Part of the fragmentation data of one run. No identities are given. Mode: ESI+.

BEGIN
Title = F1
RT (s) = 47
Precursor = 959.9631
Peak      MZ        intensity
1         194.786   4
2         354.841   9
3         392.968   11
4         523.958   4
5         546.082   10
6         606.668   11
7         770.650   10
8         825.930   5
9         870.452   4
10        870.547   6
11        957.991   11
12        959.968   100
END

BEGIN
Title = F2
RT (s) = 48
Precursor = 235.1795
Peak      MZ        intensity
1         86.098    100
2         211.933   63
3         219.103   75
END

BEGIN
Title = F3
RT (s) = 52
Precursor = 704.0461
Peak      MZ        intensity
1         84.080    63
2         216.902   5
3         234.042   9
4         415.974   17
5         450.655   10
6         561.138   24
7         583.866   17
8         599.840   15
9         622.025   26
10        644.005   100
11        645.013   45
12        646.008   19
13        663.089   13
14        664.060   12
15        686.007   19
16        688.611   19
END

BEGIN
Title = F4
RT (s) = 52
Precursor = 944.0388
Peak      MZ        intensity
1         325.696   27
2         594.841   46
3         655.101   90
4         712.695   69
5         742.140   52
6         766.895   60
7         770.713   100
8         785.019   67
9         788.784   69
10        789.843   69
11        856.798   46
END

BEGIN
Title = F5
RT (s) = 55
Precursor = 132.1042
Peak      MZ        intensity
1         86.096    25
2         122.020   11
3         132.102   100
END

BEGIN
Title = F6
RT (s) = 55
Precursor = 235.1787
Peak      MZ        intensity
1         86.096    12
2         125.030   9
3         217.110   16
4         229.997   10
5         231.924   7
6         235.178   100
END

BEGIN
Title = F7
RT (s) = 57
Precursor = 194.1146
Peak      MZ        intensity
1         81.070    17
2         95.084    17
3         174.025   9
4         176.097   15
5         194.118   100
END

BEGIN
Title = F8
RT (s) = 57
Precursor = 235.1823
Peak      MZ        intensity
1         86.089    50
2         87.094    34
3         200.053   47
4         211.957   19
5         217.106   100
6         218.114   38
END

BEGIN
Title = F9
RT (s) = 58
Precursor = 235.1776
Peak      MZ        intensity
1         86.092    8
2         87.097    12
3         157.007   10
4         177.049   14
5         213.937   7
6         228.964   5
7         229.944   14
8         235.180   100
END

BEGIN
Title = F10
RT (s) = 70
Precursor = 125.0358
Peak      MZ        intensity
1         84.959    100
2         88.954    28
3         102.972   27
4         120.980   23
5         125.033   94
END

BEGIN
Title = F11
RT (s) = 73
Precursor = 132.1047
Peak      MZ        intensity
1         122.021   26
2         123.026   12
3         132.101   100
END

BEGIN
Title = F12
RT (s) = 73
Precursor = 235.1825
Peak      MZ        intensity
1         85.065    11
2         86.101    9
3         178.957   6
4         210.950   6
5         217.110   9
6         219.095   8
7         235.185   100
END

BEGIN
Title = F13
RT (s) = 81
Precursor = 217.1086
Peak      MZ        intensity
1         84.963    21
2         155.143   15
3         172.142   15
4         174.962   12
5         191.030   18
6         193.954   16
7         194.936   40
8         199.952   26
9         217.108   100
END

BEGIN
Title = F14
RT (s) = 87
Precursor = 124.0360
Peak      MZ        intensity
1         106.985   11
2         124.039   100
END

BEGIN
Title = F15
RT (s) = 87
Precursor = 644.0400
Peak      MZ        intensity
1         215.197   24
2         279.856   73
3         303.909   75
4         342.834   100
5         364.833   73
6         533.876   43
7         558.964   25
8         577.714   57
9         625.015   51
END

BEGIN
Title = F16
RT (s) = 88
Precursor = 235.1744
Peak      MZ        intensity
1         125.025   100
2         171.086   40
3         183.012   57
4         217.101   80
END

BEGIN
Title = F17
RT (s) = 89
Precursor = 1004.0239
Peak      MZ        intensity
1         83.023    13
2         84.083    13
3         157.083   12
4         643.990   11
5         742.008   10
6         885.933   6
7         943.992   100
8         944.955   6
9         945.004   17
10        945.981   10
11        949.439   5
END

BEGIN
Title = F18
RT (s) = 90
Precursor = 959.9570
Peak      MZ        intensity
1         411.945   8
2         445.924   9
3         495.948   11
4         508.735   5
5         557.007   7
6         561.862   13
7         600.742   5
8         608.782   7
9         655.650   15
10        743.140   5
11        753.665   8
12        770.795   3
13        823.831   10
14        825.974   8
15        828.992   7
16        829.970   9
17        958.014   8
18        959.966   100
END

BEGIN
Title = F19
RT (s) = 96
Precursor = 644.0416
Peak      MZ        intensity
1         382.997   100
2         400.958   61
3         439.879   82
4         441.153   90
5         450.811   56
6         586.224   69
7         612.706   34
END

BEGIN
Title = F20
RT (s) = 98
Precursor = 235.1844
Peak      MZ        intensity
1         86.099    21
2         160.933   82
3         217.105   100
4         218.116   75
END

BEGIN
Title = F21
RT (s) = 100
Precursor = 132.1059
Peak      MZ        intensity
1         86.094    21
2         86.192    5
3         132.103   100
END

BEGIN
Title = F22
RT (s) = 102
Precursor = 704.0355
Peak      MZ        intensity
1         125.031   8
2         181.104   15
3         319.905   11
4         396.942   7
5         424.797   7
6         507.033   9
7         518.002   8
8         563.257   8
9         563.939   4
10        585.995   5
11        644.010   100
12        645.021   20
13        689.134   12
END

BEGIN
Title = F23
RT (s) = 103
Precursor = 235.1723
Peak      MZ        intensity
1         86.101    70
2         117.997   59
3         125.035   43
4         210.967   71
5         212.966   100
6         218.103   56
END

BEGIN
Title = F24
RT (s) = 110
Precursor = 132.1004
Peak      MZ        intensity
1         86.097    62
2         129.826   10
3         132.097   100
END

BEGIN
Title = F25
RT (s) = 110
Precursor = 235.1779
Peak      MZ        intensity
1         86.099    24
2         125.027   13
3         169.928   8
4         205.010   10
5         217.110   21
6         228.951   11
7         235.182   100
END

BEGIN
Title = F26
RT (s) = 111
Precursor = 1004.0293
Peak      MZ        intensity
1         82.947    8
2         84.082    13
3         431.965   8
4         440.903   5
5         616.820   7
6         622.563   7
7         706.006   4
8         901.951   6
9         922.024   7
10        942.958   3
11        943.983   100
12        944.994   29
13        945.122   5
14        945.981   12
15        946.525   6
16        946.986   11
17        947.039   5
18        1000.931  6
END

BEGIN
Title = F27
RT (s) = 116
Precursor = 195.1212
Peak      MZ        intensity
1         110.978   76
2         116.963   18
3         125.075   29
4         169.131   89
5         178.122   100
6         179.130   84
7         190.992   76
END

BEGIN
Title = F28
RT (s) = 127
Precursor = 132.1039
Peak      MZ        intensity
1         86.095    25
2         113.963   9
3         122.013   13
4         132.102   100
END

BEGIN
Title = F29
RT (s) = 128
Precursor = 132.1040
Peak      MZ        intensity
1         86.095    100
2         87.039    35
3         113.966   39
END

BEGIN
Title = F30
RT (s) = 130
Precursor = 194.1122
Peak      MZ        intensity
1         89.061    100
2         94.063    64
3         172.007   63
END

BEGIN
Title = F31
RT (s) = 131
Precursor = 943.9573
Peak      MZ        intensity
1         164.925   64
2         366.295   27
3         468.866   100
4         489.976   72
5         532.250   34
6         561.848   58
7         618.112   52
8         622.039   37
9         689.677   55
10        757.659   43
11        932.983   54
END

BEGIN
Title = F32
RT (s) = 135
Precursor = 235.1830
Peak      MZ        intensity
1         86.098    11
2         147.982   6
3         162.998   5
4         167.948   7
5         176.978   11
6         177.012   7
7         199.137   6
8         211.940   3
9         212.965   9
10        218.970   9
11        229.990   7
12        235.179   100
END

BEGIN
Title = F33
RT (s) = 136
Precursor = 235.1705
Peak      MZ        intensity
1         86.095    74
2         100.111   79
3         129.089   58
4         163.027   100
5         194.942   49
6         210.023   44
7         210.952   64
END

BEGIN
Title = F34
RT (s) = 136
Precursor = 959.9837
Peak      MZ        intensity
1         300.960   59
2         405.776   57
3         476.729   48
4         497.985   71
5         601.958   52
6         616.856   36
7         623.554   45
8         633.114   45
9         644.648   57
10        647.301   23
11        648.353   45
12        652.073   27
13        654.675   30
14        662.681   50
15        677.936   61
16        792.003   80
17        923.283   45
18        957.991   100
END

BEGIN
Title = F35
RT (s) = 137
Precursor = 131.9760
Peak      MZ        intensity
1         86.096    100
END

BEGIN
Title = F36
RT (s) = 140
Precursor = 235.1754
Peak      MZ        intensity
1         86.092    18
2         92.056    95
3         127.081   48
4         173.069   48
5         180.920   93
6         193.108   75
7         207.061   100
8         217.136   53
9         229.991   58
END

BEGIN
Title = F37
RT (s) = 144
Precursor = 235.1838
Peak      MZ        intensity
1         86.094    4
2         190.166   16
3         194.959   11
4         210.954   16
5         211.956   14
6         235.182   100
END

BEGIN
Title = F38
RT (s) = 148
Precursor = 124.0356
Peak      MZ        intensity
1         123.944   19
2         124.037   100
3         124.080   21
4         124.437   11
END

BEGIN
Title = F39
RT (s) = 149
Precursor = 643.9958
Peak      MZ        intensity
1         250.906   53
2         324.740   63
3         379.938   81
4         411.945   56
5         475.059   77
6         523.781   47
7         528.161   100
8         548.882   73
9         562.224   58
10        583.988   76
11        635.584   32
END

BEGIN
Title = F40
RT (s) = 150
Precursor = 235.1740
Peak      MZ        intensity
1         86.095    87
2         97.067    39
3         139.078   75
4         167.917   53
5         210.857   65
6         217.083   100
7         217.114   61
END

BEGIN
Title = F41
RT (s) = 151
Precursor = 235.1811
Peak      MZ        intensity
1         86.097    28
2         99.987    9
3         125.030   15
4         159.114   7
5         177.120   8
6         181.064   11
7         193.075   19
8         194.981   14
9         206.980   12
10        215.056   13
11        231.078   4
12        235.183   100
END

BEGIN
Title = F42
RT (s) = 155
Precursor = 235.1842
Peak      MZ        intensity
1         143.045   14
2         215.990   11
3         229.997   13
4         235.182   100
END

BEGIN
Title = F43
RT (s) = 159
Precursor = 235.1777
Peak      MZ        intensity
1         86.098    76
2         128.952   100
3         171.102   49
4         188.054   66
5         194.948   57
6         210.962   27
7         217.200   47
8         218.111   62
9         219.116   86
10        231.936   63
END

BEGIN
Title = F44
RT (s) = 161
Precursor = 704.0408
Peak      MZ        intensity
1         125.038   14
2         258.953   12
3         368.833   8
4         392.836   16
5         426.679   7
6         435.949   7
7         444.674   8
8         467.063   10
9         533.229   6
10        585.665   6
11        596.651   7
12        609.996   5
13        618.953   8
14        622.024   12
15        644.008   100
16        645.010   10
17        645.992   11
18        663.179   5
END

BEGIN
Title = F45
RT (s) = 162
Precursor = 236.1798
Peak      MZ        intensity
1         125.030   43
2         173.028   77
3         202.981   52
4         236.177   100
END

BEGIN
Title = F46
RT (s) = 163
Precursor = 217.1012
Peak      MZ        intensity
1         118.087   91
2         154.988   100
3         175.911   92
4         177.001   95
5         192.962   28
END

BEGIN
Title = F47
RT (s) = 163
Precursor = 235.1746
Peak      MZ        intensity
1         86.094    76
2         206.978   100
3         210.036   35
4         210.931   86
END

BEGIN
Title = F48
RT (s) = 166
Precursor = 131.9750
Peak      MZ        intensity
1         85.064    39
2         86.059    25
3         86.097    100
4         87.099    23
5         88.012    43
6         122.018   50
END

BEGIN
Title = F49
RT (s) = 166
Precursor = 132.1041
Peak      MZ        intensity
1         83.977    85
2         86.092    100
END

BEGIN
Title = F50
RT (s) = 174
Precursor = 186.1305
Peak      MZ        intensity
1         102.969   8
2         145.097   22
3         163.008   9
4         163.109   11
5         164.121   23
6         181.120   5
7         186.134   100
END

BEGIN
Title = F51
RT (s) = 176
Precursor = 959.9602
Peak      MZ        intensity
1         154.044   32
2         248.799   13
3         348.960   12
4         416.043   13
5         451.390   8
6         467.943   6
7         522.006   14
8         524.801   18
9         558.824   24
10        700.892   9
11        720.870   11
12        730.641   9
13        760.824   11
14        826.006   13
15        957.999   16
16        959.960   100
END

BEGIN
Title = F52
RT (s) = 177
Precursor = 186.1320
Peak      MZ        intensity
1         94.036    16
2         95.019    17
3         97.989    9
4         114.965   12
5         127.096   5
6         147.102   16
7         148.974   15
8         159.010   16
9         163.114   100
10        164.113   12
11        167.995   8
12        169.978   12
13        181.090   3
14        181.122   10
15        181.959   12
16        186.133   54
END

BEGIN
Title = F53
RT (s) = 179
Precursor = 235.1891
Peak      MZ        intensity
1         86.098    100
2         125.031   57
3         188.970   63
4         194.972   65
5         198.959   49
6         212.986   83
7         229.963   41
END

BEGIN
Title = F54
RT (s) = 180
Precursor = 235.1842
Peak      MZ        intensity
1         138.050   7
2         148.111   14
3         190.053   11
4         210.954   8
5         217.110   10
6         218.929   5
7         235.182   100
END

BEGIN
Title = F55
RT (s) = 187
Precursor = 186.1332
Peak      MZ        intensity
1         145.107   20
2         163.117   100
3         164.119   23
4         181.129   41
5         181.947   13
END

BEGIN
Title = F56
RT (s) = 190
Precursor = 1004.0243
Peak      MZ        intensity
1         84.077    14
2         235.069   10
3         335.983   10
4         382.950   8
5         426.876   12
6         452.214   10
7         489.887   9
8         562.972   9
9         644.008   10
10        653.109   10
11        678.743   11
12        718.948   11
13        754.848   7
14        916.439   7
15        923.008   8
16        943.983   100
17        944.991   33
18        950.631   11
END

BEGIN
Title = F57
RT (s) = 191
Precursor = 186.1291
Peak      MZ        intensity
1         109.061   11
2         145.111   14
3         163.114   100
4         168.115   9
5         177.018   9
6         181.123   40
7         182.912   7
8         186.128   36
END

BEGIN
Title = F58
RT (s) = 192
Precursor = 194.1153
Peak      MZ        intensity
1         117.085   15
2         141.972   10
3         152.019   16
4         159.067   5
5         194.118   100
END

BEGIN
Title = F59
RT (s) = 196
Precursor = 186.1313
Peak      MZ        intensity
1         128.094   10
2         145.106   11
3         146.960   10
4         163.113   46
5         164.114   17
6         181.124   9
7         181.944   10
8         186.129   100
END

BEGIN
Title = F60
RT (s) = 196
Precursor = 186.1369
Peak      MZ        intensity
1         125.099   10
2         143.010   9
3         145.105   13
4         163.116   100
5         179.955   9
6         181.129   58
7         181.951   8
END

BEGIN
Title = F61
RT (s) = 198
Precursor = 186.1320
Peak      MZ        intensity
1         75.027    18
2         128.117   7
3         145.104   11
4         153.052   8
5         163.115   43
6         163.937   17
7         181.014   11
8         181.113   10
9         181.131   12
10        186.130   100
END

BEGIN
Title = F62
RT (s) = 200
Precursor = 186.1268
Peak      MZ        intensity
1         77.007    4
2         93.040    10
3         121.067   8
4         130.084   10
5         145.047   9
6         145.064   10
7         145.106   32
8         149.092   11
9         151.040   14
10        159.011   8
11        163.116   100
12        163.191   7
13        164.116   15
14        179.976   22
15        181.125   72
16        186.130   88
END

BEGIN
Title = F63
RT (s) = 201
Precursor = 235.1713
Peak      MZ        intensity
1         86.103    100
2         173.074   72
3         187.000   18
4         194.090   76
5         212.964   49
6         217.103   59
7         224.988   62
END

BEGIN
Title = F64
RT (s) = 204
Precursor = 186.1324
Peak      MZ        intensity
1         82.947    21
2         99.064    20
3         113.024   23
4         116.994   15
5         127.092   19
6         152.022   28
7         163.118   79
8         181.119   18
9         182.138   23
10        186.132   100
END

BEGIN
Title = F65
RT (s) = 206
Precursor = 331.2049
Peak      MZ        intensity
1         101.004   59
2         109.101   70
3         156.866   61
4         168.000   100
5         223.093   61
6         231.053   42
7         239.091   53
8         291.013   80
9         316.173   57
10        329.193   99
END

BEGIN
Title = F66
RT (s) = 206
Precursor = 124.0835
Peak      MZ        intensity
1         123.040   10
2         124.038   100
3         124.081   21
END

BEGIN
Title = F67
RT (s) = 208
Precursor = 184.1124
Peak      MZ        intensity
1         81.068    13
2         97.046    6
3         113.028   13
4         113.968   10
5         131.973   18
6         141.960   10
7         159.964   10
8         160.972   3
9         161.098   40
10        167.136   7
11        177.982   9
12        178.979   4
13        179.105   44
14        179.973   10
15        180.118   7
16        184.114   100
END

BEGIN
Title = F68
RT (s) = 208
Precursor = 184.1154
Peak      MZ        intensity
1         75.027    23
2         95.014    21
3         95.087    19
4         96.016    23
5         97.974    12
6         143.084   23
7         156.978   9
8         159.973   27
9         161.097   73
10        163.115   41
11        179.005   16
12        179.110   12
13        179.979   19
14        181.122   13
15        184.113   100
END

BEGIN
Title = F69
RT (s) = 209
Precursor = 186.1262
Peak      MZ        intensity
1         84.042    6
2         93.036    6
3         101.072   5
4         125.034   6
5         127.096   8
6         145.099   4
7         149.130   5
8         159.010   4
9         159.970   6
10        161.100   4
11        162.098   12
12        163.114   100
13        163.976   5
14        164.104   3
15        165.022   5
16        165.096   4
17        181.127   13
18        186.130   56
END

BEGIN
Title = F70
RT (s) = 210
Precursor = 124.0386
Peak      MZ        intensity
1         83.048    100
END

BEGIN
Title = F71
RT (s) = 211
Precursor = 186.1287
Peak      MZ        intensity
1         95.018    17
2         98.051    7
3         125.063   4
4         127.090   22
5         143.028   8
6         145.109   8
7         163.114   100
8         164.115   16
9         170.000   4
10        178.985   6
11        180.112   8
12        181.124   42
13        182.127   6
14        186.129   71
END

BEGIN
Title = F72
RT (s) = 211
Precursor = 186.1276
Peak      MZ        intensity
1         85.050    7
2         107.051   7
3         127.093   17
4         145.103   10
5         153.097   2
6         162.006   7
7         163.114   100
8         163.965   4
9         164.116   8
10        167.105   7
11        177.010   4
12        181.126   42
13        182.134   7
14        183.014   6
15        183.125   3
16        186.128   40
END

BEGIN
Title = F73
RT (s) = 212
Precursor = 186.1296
Peak      MZ        intensity
1         84.047    7
2         145.105   18
3         162.104   11
4         162.998   5
5         163.115   92
6         163.944   5
7         164.120   21
8         169.028   6
9         181.125   27
10        183.125   5
11        186.131   100
END

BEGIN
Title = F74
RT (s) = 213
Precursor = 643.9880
Peak      MZ        intensity
1         311.296   100
2         316.922   43
3         319.009   58
4         338.940   48
5         340.963   58
6         349.820   67
7         381.034   55
8         478.990   70
9         490.999   31
10        545.951   51
11        595.969   43
12        609.196   54
END

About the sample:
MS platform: maXis
Sample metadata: run type: blank
Dataset: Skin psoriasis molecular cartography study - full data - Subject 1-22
